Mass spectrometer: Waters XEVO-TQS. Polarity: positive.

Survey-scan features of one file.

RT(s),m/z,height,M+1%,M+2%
278,753.962,6.3e6,-,-
278,489.669,6.2e6,-,-
278,798.767,6.1e6,-,-
278,362.858,5.8e6,-,-
278,683.490,5.6e6,-,-
282,534.413,1.1e7,-,-
282,578.516,9.9e6,-,-
282,489.861,9.4e6,-,-
282,666.272,8.5e6,-,-
282,446.077,8.5e6,-,-
282,759.083,8.1e6,-,-
282,758.251,7.6e6,-,-
282,758.315,7.3e6,-,-
282,757.931,7.3e6,-,-
282,758.891,7.1e6,-,-
282,446.141,6.9e6,-,-
282,577.684,6.6e6,-,-
282,754.090,6.6e6,-,-
282,759.915,6.4e6,-,-
282,709.669,6.4e6,-,-
282,754.026,6.3e6,-,-
301,570.451,7.7e6,-,-
304,180.919,1.1e7,-,-
304,387.824,1.1e7,-,-
304,180.663,8.8e6,-,-
304,326.241,7.4e6,-,-
304,164.914,7.3e6,-,-
307,181.111,1.1e7,-,-
307,180.983,1.1e7,-,-
307,181.175,1.1e7,-,-
307,180.599,9.5e6,-,-
307,181.239,9.3e6,-,-
307,165.042,8.9e6,-,-
307,239.818,8.8e6,-,-
307,326.305,7.1e6,-,-
307,488.517,5.7e6,-,-
310,164.978,1.0e7,-,-
310,180.791,1.0e7,-,-
310,570.259,8.8e6,-,-
310,334.756,8.1e6,-,-
310,570.131,7.8e6,-,-
310,387.760,7.6e6,-,-
310,401.779,7.0e6,-,-
310,326.177,6.8e6,-,-
310,759.403,6.5e6,-,-
313,362.730,1.1e7,-,-
313,124.195,1.0e7,-,-
313,140.329,1.0e7,-,-
313,388.720,7.1e6,-,-
316,268.178,8.6e6,-,-
316,267.986,7.7e6,-,-
316,362.794,7.7e6,-,-
316,584.277,6.9e6,-,-
320,180.727,1.1e7,-,-
320,164.850,9.5e6,-,-
320,124.067,9.4e6,-,-
320,268.242,8.7e6,-,-
320,165.170,8.4e6,-,-
320,165.106,7.9e6,-,-
320,487.941,7.7e6,-,-
320,164.786,7.6e6,-,-
320,799.087,7.1e6,-,-
320,570.067,6.4e6,-,-
323,181.047,1.2e7,-,-
323,487.877,8.6e6,-,-
323,267.922,8.1e6,-,-
323,460.352,8.1e6,-,-
323,460.543,7.1e6,-,-
323,488.069,7.1e6,-,-
323,326.561,6.6e6,-,-
326,124.003,9.4e6,-,-
326,326.049,6.9e6,-,-
329,584.213,7.9e6,-,-
329,326.433,7.3e6,-,-
329,685.091,7.3e6,-,-
329,798.703,6.3e6,-,-
335,123.875,1.0e7,-,-
335,123.939,8.5e6,-,-
335,268.114,8.2e6,-,-
335,123.747,7.8e6,-,-
335,760.299,6.5e6,-,-
339,460.415,8.5e6,-,-
339,759.787,8.2e6,-,-
339,759.851,7.8e6,-,-
339,798.831,7.3e6,-,-
339,460.608,6.3e6,-,-
342,124.131,9.2e6,-,-
342,684.258,8.3e6,-,-
342,460.480,8.0e6,-,-
342,759.595,7.8e6,-,-
342,139.497,7.7e6,-,-
342,751.082,7.2e6,-,-
342,750.762,6.2e6,-,-
345,758.891,9.4e6,-,-
345,757.547,8.5e6,-,-
345,124.259,8.0e6,-,-
345,759.211,8.0e6,-,-
345,123.811,7.8e6,-,-
345,488.005,7.4e6,-,-
348,760.235,7.2e6,-,-
348,751.018,7.1e6,-,-
348,326.498,6.8e6,-,-
351,759.083,9.9e6,-,-
351,759.147,9.2e6,-,-
351,460.031,8.6e6,-,-
351,758.379,8.2e6,-,-
354,240.458,1.1e7,-,-
354,460.223,9.4e6,-,-
354,460.159,8.3e6,-,-
354,460.287,8.3e6,-,-
354,760.043,7.8e6,-,-
354,760.171,7.6e6,-,-
354,460.543,7.0e6,-,-
358,516.746,7.3e6,-,-
358,628.315,6.7e6,-,-
358,584.533,6.3e6,-,-
358,754.602,6.2e6,-,-
361,757.803,1.1e7,-,-
361,540.302,7.6e6,-,-
361,684.963,7.6e6,-,-
361,570.579,6.9e6,-,-
361,446.525,6.7e6,-,-
364,684.450,7.9e6,-,-
364,798.959,6.7e6,-,-
364,760.363,6.2e6,-,-
367,758.763,9.3e6,-,-
367,268.370,7.4e6,-,-
367,666.720,7.3e6,-,-
367,540.494,7.3e6,-,-
367,759.531,7.0e6,-,-
370,798.895,6.6e6,-,-
370,685.219,6.1e6,-,-
373,758.059,1.1e7,-,-
373,758.187,1.0e7,-,-
373,759.339,9.0e6,-,-
373,758.699,8.9e6,-,-
373,759.595,8.5e6,-,-
373,760.235,7.4e6,-,-
373,326.113,6.9e6,-,-
377,758.571,1.1e7,-,-
380,388.592,1.1e7,-,-
380,684.002,1.1e7,-,-
380,758.955,9.9e6,-,-
380,683.618,9.4e6,-,-
380,757.483,8.9e6,-,-
380,759.403,8.3e6,-,-
380,759.723,8.1e6,-,-
380,683.490,7.3e6,-,-
383,683.874,1.1e7,-,-
383,757.867,1.1e7,-,-
383,757.611,1.0e7,-,-
383,758.507,8.7e6,-,-
383,759.659,7.6e6,-,-
383,757.419,6.0e6,-,-
386,684.195,1.1e7,-,-
386,683.746,9.7e6,-,-
386,303.644,9.7e6,-,-
386,683.554,8.3e6,-,-
386,534.669,8.3e6,-,-
386,685.027,8.2e6,-,-
389,684.771,7.7e6,-,-
389,760.171,7.1e6,-,-
392,757.675,1.1e7,-,-
392,683.810,1.0e7,-,-
392,759.275,1.0e7,-,-
392,684.387,9.8e6,-,-
392,759.083,9.4e6,-,-
392,758.635,8.6e6,-,-
392,570.451,7.7e6,-,-
392,584.469,7.5e6,-,-
392,684.835,6.9e6,-,-
396,684.130,1.0e7,-,-
396,684.322,8.9e6,-,-
396,686.115,6.0e6,-,-
399,401.907,1.2e7,-,-
399,683.938,1.1e7,-,-
399,402.483,1.1e7,-,-
399,401.779,1.0e7,-,-
399,490.565,9.3e6,-,-
399,684.514,9.0e6,-,-
399,305.628,9.0e6,-,-
399,798.767,7.5e6,-,-
399,622.746,6.8e6,-,-
402,684.066,1.1e7,-,-
402,683.682,9.9e6,-,-
402,758.443,8.6e6,-,-
402,684.899,8.1e6,-,-
402,684.643,7.9e6,-,-
402,760.235,7.8e6,-,-
402,751.082,7.7e6,-,-
402,684.579,7.1e6,-,-
402,518.282,6.7e6,-,-
405,758.251,1.0e7,-,-
405,757.739,9.8e6,-,-
405,758.315,9.2e6,-,-
405,750.890,8.8e6,-,-
405,540.238,7.3e6,-,-
405,334.756,7.3e6,-,-
405,518.410,6.6e6,-,-
405,518.346,6.4e6,-,-
408,757.931,1.2e7,-,-
408,759.019,9.5e6,-,-
408,268.050,8.2e6,-,-
408,606.232,7.8e6,-,-
408,606.360,7.8e6,-,-
411,710.694,7.8e6,-,-
411,326.113,6.0e6,-,-
414,666.528,1.2e7,-,-
414,401.843,1.1e7,-,-
414,758.827,8.2e6,-,-
414,584.213,7.7e6,-,-
414,540.494,7.5e6,-,-
414,798.831,6.8e6,-,-
414,759.467,6.3e6,-,-
418,118.433,9.3e6,-,-
418,584.341,8.8e6,-,-
418,759.915,8.5e6,-,-
418,684.963,7.1e6,-,-
418,751.210,6.6e6,-,-
418,124.195,6.3e6,-,-
421,758.123,1.0e7,-,-
421,628.379,7.8e6,-,-
421,606.424,6.3e6,-,-
421,578.772,5.7e6,-,-
421,460.287,5.5e6,-,-
424,754.666,7.1e6,-,-
424,759.531,6.9e6,-,-
427,534.733,5.8e6,-,-
427,123.811,5.5e6,-,-
430,622.810,6.8e6,-,-
430,608.216,6.0e6,-,-
433,750.954,8.9e6,-,-
433,446.589,6.9e6,-,-
437,797.999,1.0e7,-,-
437,665.632,7.2e6,-,-
437,578.836,6.7e6,-,-
437,667.168,6.5e6,-,-
437,798.767,6.4e6,-,-
440,710.758,8.0e6,-,-
440,123.939,6.7e6,-,-
443,578.708,8.4e6,-,-
443,751.018,8.1e6,-,-
446,534.669,9.1e6,-,-
446,799.151,7.7e6,-,-
446,579.156,7.3e6,-,-
446,388.656,7.1e6,-,-
446,608.344,6.8e6,-,-
446,758.379,6.1e6,-,-
449,750.570,6.6e6,-,-
449,684.387,6.5e6,-,-
449,562.449,6.4e6,-,-
449,518.474,6.2e6,-,-
452,798.383,1.1e7,-,-
452,751.210,8.1e6,-,-
452,758.507,7.0e6,-,-
452,628.251,5.2e6,-,-
456,540.238,7.6e6,-,-
456,760.171,6.6e6,-,-
456,268.050,6.0e6,-,-
456,667.232,5.5e6,-,-
459,564.242,6.5e6,-,-
459,358.057,6.4e6,-,-
459,562.578,6.4e6,-,-
462,562.386,8.5e6,-,-
462,797.807,7.8e6,-,-
462,268.114,6.7e6,-,-
462,268.306,5.9e6,-,-
465,608.152,7.9e6,-,-
465,534.861,6.7e6,-,-
465,711.014,6.2e6,-,-
465,474.242,6.0e6,-,-
465,563.986,5.3e6,-,-
468,446.461,1.1e7,-,-
468,798.255,1.1e7,-,-
468,798.319,1.1e7,-,-
468,750.826,7.7e6,-,-
468,584.149,7.3e6,-,-
468,628.187,7.2e6,-,-
468,540.622,7.0e6,-,-
468,540.046,6.8e6,-,-
468,358.121,6.4e6,-,-
468,584.085,6.2e6,-,-
471,754.602,9.5e6,-,-
471,564.178,7.1e6,-,-
471,750.698,6.9e6,-,-
475,753.962,1.2e7,-,-
475,445.757,1.1e7,-,-
475,606.488,8.5e6,-,-
475,139.049,6.8e6,-,-
475,623.002,6.8e6,-,-
475,628.443,6.7e6,-,-
475,798.767,6.4e6,-,-
475,623.387,6.3e6,-,-
475,518.538,6.0e6,-,-
475,606.104,5.5e6,-,-
478,518.282,7.9e6,-,-
478,584.469,7.3e6,-,-
478,710.822,7.0e6,-,-
481,489.669,1.0e7,-,-
481,606.232,8.6e6,-,-
481,518.218,8.6e6,-,-
481,606.424,8.4e6,-,-
481,750.762,7.0e6,-,-
481,562.193,6.9e6,-,-
481,608.280,6.8e6,-,-
481,240.522,6.6e6,-,-
481,120.802,6.4e6,-,-
481,607.832,6.3e6,-,-
481,579.220,6.1e6,-,-
481,608.344,5.9e6,-,-
481,563.794,5.6e6,-,-
484,710.502,1.2e7,-,-
484,709.798,1.1e7,-,-
484,518.346,9.2e6,-,-
484,622.682,8.9e6,-,-
484,540.174,7.5e6,-,-
484,534.925,6.3e6,-,-
484,711.078,6.3e6,-,-
487,709.733,1.1e7,-,-
487,710.630,9.9e6,-,-
487,621.594,7.3e6,-,-
487,628.251,6.7e6,-,-
490,622.618,1.1e7,-,-
490,798.191,1.1e7,-,-
490,665.632,7.8e6,-,-
490,711.270,7.1e6,-,-
490,578.836,6.9e6,-,-
490,579.092,6.8e6,-,-
490,623.259,6.4e6,-,-
490,564.050,6.3e6,-,-
494,797.871,9.8e6,-,-
494,754.666,7.6e6,-,-
494,120.994,7.6e6,-,-
494,666.912,7.1e6,-,-
494,628.315,6.9e6,-,-
494,358.185,6.5e6,-,-
494,564.370,5.8e6,-,-
497,754.538,1.0e7,-,-
497,490.629,7.6e6,-,-
497,606.168,7.5e6,-,-
497,534.733,7.4e6,-,-
497,562.513,6.7e6,-,-
497,564.306,6.7e6,-,-
497,755.243,6.6e6,-,-
497,623.131,6.6e6,-,-
497,496.262,6.5e6,-,-
497,138.921,6.2e6,-,-
500,666.592,9.5e6,-,-
500,577.620,8.6e6,-,-
500,446.525,7.5e6,-,-
500,606.296,7.4e6,-,-
500,622.938,7.0e6,-,-
500,584.021,6.2e6,-,-
503,798.127,1.1e7,-,-
503,798.063,1.0e7,-,-
503,621.658,9.8e6,-,-
503,797.935,9.5e6,-,-
503,121.250,9.2e6,-,-
503,709.669,8.4e6,-,-
503,797.743,7.5e6,-,-
503,578.772,7.2e6,-,-
503,121.058,7.1e6,-,-
503,121.122,7.1e6,-,-
503,584.085,6.9e6,-,-
503,709.606,6.7e6,-,-
503,578.900,6.5e6,-,-
503,666.976,6.4e6,-,-
503,138.985,6.4e6,-,-
503,579.284,6.2e6,-,-
503,579.348,6.1e6,-,-
506,445.821,1.1e7,-,-
506,665.696,9.5e6,-,-
506,562.257,8.7e6,-,-
506,622.746,8.6e6,-,-
506,608.024,6.9e6,-,-
506,138.857,6.7e6,-,-
506,520.075,6.4e6,-,-
506,534.861,5.5e6,-,-
506,667.296,5.3e6,-,-
509,562.321,8.3e6,-,-
509,358.249,7.7e6,-,-
509,666.784,6.8e6,-,-
509,608.088,6.8e6,-,-
509,754.858,6.5e6,-,-
509,489.605,6.4e6,-,-
509,651.806,6.1e6,-,-
509,608.408,6.1e6,-,-
509,754.987,5.4e6,-,-
513,540.238,9.2e6,-,-
513,562.129,8.3e6,-,-
513,606.552,6.8e6,-,-
513,561.809,4.8e6,-,-
516,533.645,9.5e6,-,-
516,584.277,9.0e6,-,-
516,358.057,7.6e6,-,-
516,540.558,6.8e6,-,-
516,535.117,6.6e6,-,-
516,628.443,6.6e6,-,-
516,667.232,6.2e6,-,-
516,518.538,5.6e6,-,-
